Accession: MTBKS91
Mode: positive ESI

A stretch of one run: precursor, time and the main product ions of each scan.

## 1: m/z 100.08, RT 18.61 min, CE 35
# ProductMz  Abund
58.83  1627
59.84  9999
62.93  120
64.00  142
65.15  271
65.85  165
66.49  350
67.12  182

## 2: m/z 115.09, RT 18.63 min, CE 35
# ProductMz  Abund
74.02  9999
78.47  133
79.43  115
80.53  220
81.63  215
82.45  241
83.09  595
84.06  169

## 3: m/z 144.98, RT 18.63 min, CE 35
# ProductMz  Abund
60.08  221
86.15  172
100.13  208
102.12  3027
103.94  9999

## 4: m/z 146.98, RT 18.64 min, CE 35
# ProductMz  Abund
86.14  234
103.87  465
105.82  9999
106.98  117
119.22  157
124.04  109
128.08  358
129.02  197
130.07  114

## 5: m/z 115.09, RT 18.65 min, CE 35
# ProductMz  Abund
73.92  9999
74.93  119
82.96  338

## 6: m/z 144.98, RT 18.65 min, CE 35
# ProductMz  Abund
60.00  175
86.15  171
100.21  227
102.15  2893
103.83  9999

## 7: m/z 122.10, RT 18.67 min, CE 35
# ProductMz  Abund
94.17  143
104.02  9999

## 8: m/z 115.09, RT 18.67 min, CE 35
# ProductMz  Abund
73.94  9999
83.02  292

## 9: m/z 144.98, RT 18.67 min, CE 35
# ProductMz  Abund
59.98  187
86.09  209
88.03  116
100.10  199
102.08  2863
103.88  9999
104.98  160
127.11  120

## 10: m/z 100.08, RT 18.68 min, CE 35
# ProductMz  Abund
58.83  3388
59.85  9999
65.21  169
66.18  167
67.12  118

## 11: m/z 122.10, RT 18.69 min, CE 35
# ProductMz  Abund
79.12  444
82.02  363
94.07  352
104.13  9999
105.17  1122

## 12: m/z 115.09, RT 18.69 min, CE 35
# ProductMz  Abund
74.02  9999
78.08  129
78.98  133
80.25  183
81.35  242
82.47  291
83.35  775

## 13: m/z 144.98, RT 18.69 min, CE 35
# ProductMz  Abund
59.97  182
86.13  156
100.10  209
102.12  3042
103.23  427
103.91  9999
105.04  138

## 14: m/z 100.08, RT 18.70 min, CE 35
# ProductMz  Abund
58.84  2607
59.86  9999
63.67  175
64.74  221
65.60  120
66.39  287

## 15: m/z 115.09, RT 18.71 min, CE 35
# ProductMz  Abund
73.97  9999
82.98  387

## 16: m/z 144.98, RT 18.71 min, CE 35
# ProductMz  Abund
59.98  144
86.21  161
100.21  264
102.10  3005
103.83  9999

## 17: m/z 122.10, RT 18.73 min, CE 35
# ProductMz  Abund
93.18  409
94.04  554
104.10  9999
105.13  269
111.89  111

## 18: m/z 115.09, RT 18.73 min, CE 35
# ProductMz  Abund
73.99  9999
74.98  267
80.58  130
81.82  158
82.93  457

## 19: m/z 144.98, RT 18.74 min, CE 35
# ProductMz  Abund
60.01  156
86.14  146
100.23  219
102.19  2771
103.94  9999

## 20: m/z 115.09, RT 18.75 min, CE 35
# ProductMz  Abund
73.96  9999
74.97  132
83.02  389

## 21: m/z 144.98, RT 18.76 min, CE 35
# ProductMz  Abund
59.96  178
86.11  144
100.15  226
102.06  2497
103.08  197
103.99  9999
104.96  116
116.14  100

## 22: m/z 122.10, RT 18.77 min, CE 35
# ProductMz  Abund
62.68  168
92.78  115
94.13  551
95.14  250
104.03  9999
105.28  150

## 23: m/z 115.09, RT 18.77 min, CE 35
# ProductMz  Abund
73.94  9999
75.02  102
82.98  331

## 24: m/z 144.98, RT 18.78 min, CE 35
# ProductMz  Abund
60.07  192
86.19  108
100.20  210
102.13  2644
103.92  9999

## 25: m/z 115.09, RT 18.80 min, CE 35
# ProductMz  Abund
73.95  9999
82.99  443

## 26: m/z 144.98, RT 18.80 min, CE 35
# ProductMz  Abund
60.07  164
86.20  113
88.12  103
100.18  181
102.18  2942
103.91  9999

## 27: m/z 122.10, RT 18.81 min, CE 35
# ProductMz  Abund
93.01  632
93.99  290
95.08  171
104.06  9999
105.24  494

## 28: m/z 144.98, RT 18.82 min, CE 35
# ProductMz  Abund
60.12  183
86.18  145
100.07  174
102.06  3049
103.84  9999
104.95  157
122.13  115
126.14  148
145.05  123

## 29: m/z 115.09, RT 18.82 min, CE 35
# ProductMz  Abund
74.05  9999
78.50  136
79.49  100
80.36  137
81.12  133
82.13  248
83.12  740
84.25  113

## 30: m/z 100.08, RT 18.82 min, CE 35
# ProductMz  Abund
58.90  2573
59.93  9999
61.26  133
62.33  140
63.32  254
64.36  240
65.21  339
66.27  732
67.31  274
